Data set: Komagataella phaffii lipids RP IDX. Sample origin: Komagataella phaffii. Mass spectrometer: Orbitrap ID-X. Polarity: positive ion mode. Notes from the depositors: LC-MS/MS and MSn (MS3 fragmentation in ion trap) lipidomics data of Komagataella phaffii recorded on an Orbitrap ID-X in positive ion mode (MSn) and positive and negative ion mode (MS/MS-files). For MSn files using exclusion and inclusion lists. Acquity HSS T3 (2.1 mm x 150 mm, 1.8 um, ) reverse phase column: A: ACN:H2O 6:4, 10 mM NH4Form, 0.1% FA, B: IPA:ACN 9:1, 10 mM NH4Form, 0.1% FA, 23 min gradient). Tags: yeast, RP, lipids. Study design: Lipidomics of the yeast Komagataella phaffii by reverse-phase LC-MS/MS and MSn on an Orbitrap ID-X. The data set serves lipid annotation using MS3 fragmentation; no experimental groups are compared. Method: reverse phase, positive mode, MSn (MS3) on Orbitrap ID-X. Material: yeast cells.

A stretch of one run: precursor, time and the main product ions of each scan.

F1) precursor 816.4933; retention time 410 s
m/z 133.0660: 13 / m/z 478.1120: 13 / m/z 529.9510: 19 / m/z 617.5770: 41 / m/z 633.5170: 16 / m/z 681.2790: 14 / m/z 751.7400: 13 / m/z 757.4061: 100 / m/z 758.3140: 17 / m/z 800.8620: 14

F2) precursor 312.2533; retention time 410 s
m/z 72.9641: 9 / m/z 121.0911: 27 / m/z 133.0251: 9 / m/z 144.9611: 10 / m/z 165.0151: 22 / m/z 176.0450: 12 / m/z 177.0180: 8 / m/z 183.0330: 100 / m/z 187.0520: 10 / m/z 210.1070: 9

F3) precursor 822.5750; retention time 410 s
m/z 184.0740: 100 / m/z 278.8170: 3 / m/z 415.0000: 6 / m/z 445.7360: 4 / m/z 491.7940: 4 / m/z 500.7080: 7 / m/z 778.4951: 30 / m/z 778.9430: 24

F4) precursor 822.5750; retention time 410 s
m/z 550.8740: 4 / m/z 618.8220: 6 / m/z 686.8720: 27 / m/z 754.7830: 19 / m/z 755.1711: 4 / m/z 778.2200: 5 / m/z 778.5580: 100 / m/z 779.4141: 5 / m/z 800.6221: 5 / m/z 805.6710: 6

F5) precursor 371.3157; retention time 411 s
m/z 98.9481: 6 / m/z 101.1061: 22 / m/z 111.0711: 64 / m/z 129.0700: 100 / m/z 147.0771: 57 / m/z 285.2230: 3 / m/z 310.9970: 4

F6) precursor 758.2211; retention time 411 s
m/z 249.0010: 13 / m/z 281.0121: 100 / m/z 324.8600: 11 / m/z 340.9451: 41 / m/z 414.9191: 13 / m/z 429.0681: 49 / m/z 498.8250: 14 / m/z 503.0330: 78 / m/z 633.6940: 11 / m/z 712.1420: 16

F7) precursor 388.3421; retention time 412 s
m/z 71.0530: 15 / m/z 89.1160: 26 / m/z 111.1020: 40 / m/z 128.9970: 100 / m/z 132.9840: 20 / m/z 146.9940: 37 / m/z 177.0530: 18 / m/z 300.1030: 15 / m/z 329.1270: 13 / m/z 371.2160: 49

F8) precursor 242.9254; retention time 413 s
m/z 83.9750: 22 / m/z 106.9200: 100 / m/z 109.0820: 14 / m/z 114.9970: 14 / m/z 177.9341: 45 / m/z 198.0610: 18 / m/z 202.1760: 25 / m/z 205.2030: 19 / m/z 214.8980: 24 / m/z 226.1110: 46

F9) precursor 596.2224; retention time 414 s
m/z 148.8801: 37 / m/z 220.9820: 20 / m/z 223.0240: 27 / m/z 281.0370: 93 / m/z 299.0830: 100 / m/z 345.1060: 13 / m/z 355.0471: 81 / m/z 371.1910: 31 / m/z 414.8820: 31 / m/z 503.1841: 40

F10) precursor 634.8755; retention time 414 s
m/z 90.9990: 22 / m/z 133.0090: 5 / m/z 178.9860: 6 / m/z 226.9530: 100 / m/z 295.0121: 21 / m/z 363.0900: 16 / m/z 431.1060: 7 / m/z 470.5641: 5 / m/z 491.3860: 8 / m/z 532.5640: 8

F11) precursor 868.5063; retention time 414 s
m/z 528.6560: 6 / m/z 560.9920: 6 / m/z 617.0980: 8 / m/z 617.5840: 18 / m/z 618.4990: 7 / m/z 741.4501: 18 / m/z 742.5860: 6 / m/z 800.5831: 100 / m/z 801.0560: 8 / m/z 801.7100: 10

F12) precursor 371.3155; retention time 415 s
m/z 70.9980: 9 / m/z 73.0830: 9 / m/z 100.9300: 18 / m/z 110.9980: 75 / m/z 119.1130: 5 / m/z 129.0770: 100 / m/z 147.0181: 40 / m/z 259.0661: 7 / m/z 285.1951: 7 / m/z 353.0320: 5

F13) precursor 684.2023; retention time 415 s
m/z 221.0630: 51 / m/z 225.1390: 37 / m/z 313.0200: 15 / m/z 341.0661: 18 / m/z 355.1270: 62 / m/z 358.9321: 63 / m/z 360.9710: 14 / m/z 366.2951: 13 / m/z 429.0040: 100 / m/z 475.4530: 14

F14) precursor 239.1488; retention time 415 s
m/z 83.0100: 9 / m/z 89.1240: 100 / m/z 91.0400: 30 / m/z 107.0690: 6 / m/z 132.9370: 21 / m/z 163.0441: 7 / m/z 175.0680: 6

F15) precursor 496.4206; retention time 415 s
m/z 72.9761: 10 / m/z 105.0320: 10 / m/z 271.2160: 10 / m/z 283.0460: 100 / m/z 284.1851: 7 / m/z 313.0000: 10 / m/z 343.1450: 7 / m/z 361.1840: 8 / m/z 375.2620: 28 / m/z 455.3210: 15

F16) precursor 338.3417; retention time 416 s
m/z 69.0030: 38 / m/z 81.0561: 49 / m/z 83.0790: 53 / m/z 95.1191: 36 / m/z 97.1140: 54 / m/z 135.0830: 36 / m/z 171.0791: 93 / m/z 184.1240: 24 / m/z 303.3330: 89 / m/z 321.3701: 100

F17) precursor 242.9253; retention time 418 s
m/z 86.9810: 13 / m/z 90.8610: 10 / m/z 106.9320: 100 / m/z 156.8820: 10 / m/z 161.0750: 30 / m/z 169.0700: 15 / m/z 201.0130: 23 / m/z 205.0780: 19 / m/z 208.0970: 14 / m/z 225.9100: 9

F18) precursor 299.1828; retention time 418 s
m/z 164.8640: 100 / m/z 174.0730: 24 / m/z 237.8680: 24 / m/z 257.9060: 38

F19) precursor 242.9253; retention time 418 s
m/z 106.9060: 33 / m/z 174.8230: 100 / m/z 183.0600: 9 / m/z 201.9261: 3 / m/z 225.1581: 13 / m/z 226.1391: 9

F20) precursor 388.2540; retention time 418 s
m/z 71.0390: 13 / m/z 88.9830: 15 / m/z 101.0670: 17 / m/z 111.0810: 44 / m/z 129.1460: 100 / m/z 133.1320: 55 / m/z 147.1450: 85 / m/z 241.1170: 17 / m/z 259.0430: 13 / m/z 371.1560: 65

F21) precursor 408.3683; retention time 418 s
m/z 89.0580: 37 / m/z 91.0331: 26 / m/z 104.9340: 10 / m/z 123.0650: 10 / m/z 183.0910: 32 / m/z 195.1920: 100 / m/z 257.1230: 10 / m/z 273.1690: 25 / m/z 362.1090: 13 / m/z 391.3331: 17

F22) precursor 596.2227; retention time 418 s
m/z 149.0350: 38 / m/z 281.0421: 77 / m/z 298.7690: 27 / m/z 299.1170: 100 / m/z 354.8880: 27 / m/z 358.9531: 30 / m/z 371.1070: 41 / m/z 414.9450: 26 / m/z 415.3230: 43 / m/z 503.1900: 73

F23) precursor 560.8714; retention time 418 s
m/z 219.0720: 5 / m/z 221.0141: 38 / m/z 227.1351: 15 / m/z 288.9110: 100 / m/z 356.6761: 9 / m/z 357.1010: 4 / m/z 425.0790: 17 / m/z 543.3470: 5

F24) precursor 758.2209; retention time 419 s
m/z 248.9530: 8 / m/z 281.0070: 100 / m/z 340.9840: 16 / m/z 355.0470: 9 / m/z 414.9581: 12 / m/z 429.0910: 30 / m/z 503.0340: 25 / m/z 503.3430: 13 / m/z 689.8760: 10 / m/z 690.6870: 11

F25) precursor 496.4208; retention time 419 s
m/z 89.0171: 14 / m/z 133.1040: 47 / m/z 226.9320: 13 / m/z 270.8951: 24 / m/z 283.1920: 100 / m/z 293.1180: 9 / m/z 307.1990: 9 / m/z 315.1200: 10 / m/z 360.1610: 8 / m/z 479.3140: 11

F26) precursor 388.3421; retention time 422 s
m/z 89.0360: 38 / m/z 101.0880: 22 / m/z 111.0100: 28 / m/z 129.0720: 100 / m/z 133.1280: 35 / m/z 147.0750: 48 / m/z 177.1950: 9 / m/z 259.1350: 17 / m/z 370.9901: 17 / m/z 371.3860: 86

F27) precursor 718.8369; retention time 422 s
m/z 174.8591: 45 / m/z 226.8060: 16 / m/z 227.1660: 20 / m/z 242.9850: 100 / m/z 294.7930: 27 / m/z 310.8750: 14 / m/z 345.0050: 18 / m/z 378.8990: 49 / m/z 430.7970: 10 / m/z 586.6981: 14

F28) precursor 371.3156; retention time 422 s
m/z 71.0271: 18 / m/z 98.9160: 4 / m/z 101.0490: 25 / m/z 111.0760: 59 / m/z 129.0480: 100 / m/z 147.0270: 57 / m/z 166.2180: 5 / m/z 268.2450: 7 / m/z 284.8550: 8 / m/z 354.9990: 22

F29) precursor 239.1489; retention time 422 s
m/z 89.0460: 100 / m/z 109.0040: 5 / m/z 133.1780: 63 / m/z 162.9060: 9 / m/z 197.2261: 8

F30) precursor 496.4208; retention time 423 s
m/z 88.9900: 31 / m/z 133.0990: 33 / m/z 176.9751: 23 / m/z 227.2720: 7 / m/z 276.2081: 11 / m/z 283.1740: 100 / m/z 293.0820: 13 / m/z 361.0150: 11 / m/z 455.3461: 11 / m/z 479.2801: 19

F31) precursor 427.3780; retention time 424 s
m/z 100.9261: 25 / m/z 110.9800: 19 / m/z 128.9981: 90 / m/z 185.0740: 30 / m/z 203.1440: 100 / m/z 268.9030: 23 / m/z 291.1740: 17 / m/z 326.9180: 17 / m/z 328.9700: 21 / m/z 409.2710: 23

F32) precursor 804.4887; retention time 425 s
m/z 600.8640: 48 / m/z 601.9420: 29 / m/z 668.7151: 98 / m/z 683.3440: 55 / m/z 717.2780: 28 / m/z 736.7670: 100 / m/z 758.2850: 50 / m/z 758.8290: 42 / m/z 787.2531: 61 / m/z 787.6151: 99

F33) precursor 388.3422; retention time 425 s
m/z 89.0810: 16 / m/z 100.9000: 14 / m/z 111.0050: 37 / m/z 129.0771: 100 / m/z 133.1120: 18 / m/z 147.0360: 72 / m/z 177.1260: 12 / m/z 184.9691: 22 / m/z 283.1200: 12 / m/z 371.2060: 61

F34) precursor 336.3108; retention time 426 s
m/z 89.0571: 45 / m/z 133.0880: 9 / m/z 150.9930: 100 / m/z 170.9620: 18 / m/z 207.0921: 7 / m/z 255.2580: 6 / m/z 318.1680: 18

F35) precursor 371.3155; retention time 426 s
m/z 71.0180: 13 / m/z 73.0121: 4 / m/z 82.9740: 4 / m/z 101.0671: 23 / m/z 111.0191: 52 / m/z 129.0940: 100 / m/z 146.9850: 63 / m/z 240.9061: 6 / m/z 269.0750: 4 / m/z 302.8560: 4

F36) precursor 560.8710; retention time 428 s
m/z 153.1910: 8 / m/z 177.2130: 8 / m/z 220.8190: 21 / m/z 221.1961: 13 / m/z 228.2311: 8 / m/z 288.8120: 100 / m/z 289.8930: 8 / m/z 357.0861: 39 / m/z 424.7380: 13 / m/z 517.6301: 9

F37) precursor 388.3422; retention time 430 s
m/z 89.0570: 16 / m/z 111.0161: 48 / m/z 116.9860: 10 / m/z 129.0000: 100 / m/z 133.0320: 27 / m/z 147.0050: 62 / m/z 165.1531: 8 / m/z 257.1960: 12 / m/z 292.9150: 9 / m/z 371.0660: 53

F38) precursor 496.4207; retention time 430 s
m/z 89.0770: 46 / m/z 133.1050: 43 / m/z 177.0550: 23 / m/z 226.8721: 13 / m/z 227.2480: 30 / m/z 271.0220: 27 / m/z 282.8690: 12 / m/z 283.1980: 100 / m/z 375.1810: 28 / m/z 479.3700: 33

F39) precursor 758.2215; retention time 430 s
m/z 281.0750: 100 / m/z 341.0210: 12 / m/z 415.0700: 23 / m/z 429.0350: 43 / m/z 503.1400: 36 / m/z 617.4720: 45 / m/z 617.9011: 18 / m/z 622.1151: 16 / m/z 690.6130: 12 / m/z 715.4451: 33

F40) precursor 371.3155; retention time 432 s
m/z 71.0870: 17 / m/z 101.0490: 25 / m/z 111.0950: 61 / m/z 129.0830: 100 / m/z 147.0430: 41 / m/z 268.2780: 7 / m/z 284.9561: 8 / m/z 355.0590: 7

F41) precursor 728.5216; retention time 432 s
m/z 454.2800: 12 / m/z 524.8621: 39 / m/z 571.8170: 18 / m/z 592.7370: 35 / m/z 638.2661: 18 / m/z 660.7911: 44 / m/z 682.5030: 23 / m/z 682.8770: 25 / m/z 684.8600: 16 / m/z 711.3881: 100

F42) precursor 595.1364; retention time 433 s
m/z 105.0650: 11 / m/z 223.1450: 20 / m/z 280.0050: 5 / m/z 281.0850: 62 / m/z 285.1280: 15 / m/z 297.0630: 31 / m/z 299.1241: 100 / m/z 300.7240: 6 / m/z 323.0440: 8 / m/z 355.0901: 44

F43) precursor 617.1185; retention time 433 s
m/z 281.9640: 23 / m/z 299.0820: 38 / m/z 299.9420: 91 / m/z 300.9980: 100 / m/z 301.7811: 30 / m/z 312.0080: 27 / m/z 357.7701: 32 / m/z 367.7550: 36 / m/z 375.8690: 29 / m/z 465.0530: 32

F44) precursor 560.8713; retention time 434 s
m/z 91.0050: 6 / m/z 221.0610: 17 / m/z 288.9150: 100 / m/z 328.7850: 4 / m/z 383.2401: 6 / m/z 405.3150: 6

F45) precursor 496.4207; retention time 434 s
m/z 283.2250: 42 / m/z 375.2670: 10 / m/z 428.8560: 10 / m/z 450.4761: 9 / m/z 451.2690: 6 / m/z 452.6530: 4 / m/z 478.0891: 3 / m/z 478.4350: 3 / m/z 478.7600: 5 / m/z 479.3451: 100

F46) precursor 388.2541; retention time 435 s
m/z 88.9850: 37 / m/z 111.1200: 47 / m/z 129.0240: 100 / m/z 133.1171: 34 / m/z 147.0720: 83 / m/z 177.1550: 14 / m/z 258.9270: 10 / m/z 259.2800: 21 / m/z 353.1470: 9 / m/z 371.2640: 31

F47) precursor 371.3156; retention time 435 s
m/z 71.0150: 3 / m/z 101.1010: 28 / m/z 111.0411: 49 / m/z 129.0880: 100 / m/z 147.0420: 45 / m/z 241.1731: 10 / m/z 259.2080: 5 / m/z 268.1710: 3 / m/z 355.0561: 5 / m/z 371.3181: 18

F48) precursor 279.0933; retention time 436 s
m/z 57.0771: 20 / m/z 148.9790: 81 / m/z 195.0350: 53 / m/z 201.0430: 41 / m/z 203.9830: 15 / m/z 219.0090: 26 / m/z 223.0030: 100 / m/z 233.0760: 17 / m/z 250.9020: 90 / m/z 251.2240: 17

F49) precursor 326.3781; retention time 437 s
m/z 98.8760: 34 / m/z 116.8921: 32 / m/z 183.1160: 75 / m/z 229.8110: 43 / m/z 243.1380: 27 / m/z 252.0960: 33 / m/z 279.9350: 40 / m/z 281.9380: 39 / m/z 283.1890: 44 / m/z 284.8641: 100

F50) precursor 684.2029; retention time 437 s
m/z 88.9631: 15 / m/z 132.9630: 18 / m/z 221.1480: 19 / m/z 285.0451: 21 / m/z 340.9890: 37 / m/z 354.9431: 17 / m/z 358.0930: 15 / m/z 358.9160: 25 / m/z 379.0240: 14 / m/z 429.1190: 100

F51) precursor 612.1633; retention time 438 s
m/z 223.0635: 24 / m/z 281.0509: 13 / m/z 291.1480: 3 / m/z 297.0823: 100 / m/z 299.0617: 60 / m/z 355.0700: 64 / m/z 371.1018: 6 / m/z 373.0807: 7 / m/z 595.3454: 3

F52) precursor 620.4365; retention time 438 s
m/z 89.0210: 52 / m/z 133.0940: 100 / m/z 167.0610: 25 / m/z 177.1160: 46 / m/z 226.8480: 36 / m/z 288.7460: 28 / m/z 297.0800: 26 / m/z 415.7400: 38 / m/z 484.8290: 37 / m/z 603.5151: 81

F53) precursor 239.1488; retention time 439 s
m/z 89.0280: 100 / m/z 90.9640: 16 / m/z 111.1481: 7 / m/z 115.0600: 4 / m/z 116.9440: 4 / m/z 133.0221: 43 / m/z 134.0050: 4 / m/z 149.1430: 5 / m/z 163.1000: 7 / m/z 221.0921: 18

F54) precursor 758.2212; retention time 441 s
m/z 280.9951: 100 / m/z 341.0410: 24 / m/z 414.9890: 12 / m/z 429.1021: 45 / m/z 503.0500: 65 / m/z 617.6351: 22 / m/z 690.6610: 9 / m/z 711.6830: 12 / m/z 712.2170: 10 / m/z 715.4711: 33

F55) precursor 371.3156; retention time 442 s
m/z 71.0510: 16 / m/z 111.0650: 70 / m/z 129.0220: 100 / m/z 147.0690: 57 / m/z 220.0400: 5 / m/z 302.8700: 3 / m/z 330.0231: 6 / m/z 355.1000: 7

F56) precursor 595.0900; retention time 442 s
m/z 89.0790: 7 / m/z 131.0151: 5 / m/z 206.8961: 8 / m/z 223.0240: 21 / m/z 225.0581: 12 / m/z 266.8590: 22 / m/z 281.1170: 100 / m/z 284.9510: 27 / m/z 299.1410: 22 / m/z 355.0871: 27

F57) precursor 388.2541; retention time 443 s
m/z 89.1010: 37 / m/z 111.0471: 64 / m/z 129.0831: 100 / m/z 133.1191: 34 / m/z 146.9830: 63 / m/z 177.0350: 11 / m/z 241.1490: 7 / m/z 259.0760: 17 / m/z 370.2821: 20 / m/z 371.2520: 73

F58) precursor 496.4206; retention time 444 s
m/z 89.0560: 27 / m/z 133.1190: 25 / m/z 227.2300: 11 / m/z 271.1310: 15 / m/z 283.1720: 100 / m/z 375.2760: 10 / m/z 455.1900: 9 / m/z 461.1450: 6 / m/z 479.1840: 10 / m/z 479.8971: 8

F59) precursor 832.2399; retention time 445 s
m/z 281.0460: 76 / m/z 289.1181: 21 / m/z 295.0140: 13 / m/z 298.9631: 22 / m/z 355.1511: 100 / m/z 355.6550: 23 / m/z 356.1050: 15 / m/z 415.0960: 23 / m/z 429.7330: 12 / m/z 629.0450: 24

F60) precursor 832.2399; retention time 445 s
m/z 266.9891: 14 / m/z 280.9120: 31 / m/z 355.0260: 100 / m/z 429.1410: 8 / m/z 503.1340: 13 / m/z 673.4530: 9 / m/z 695.8890: 14 / m/z 763.6980: 22 / m/z 764.6550: 13 / m/z 815.4830: 24
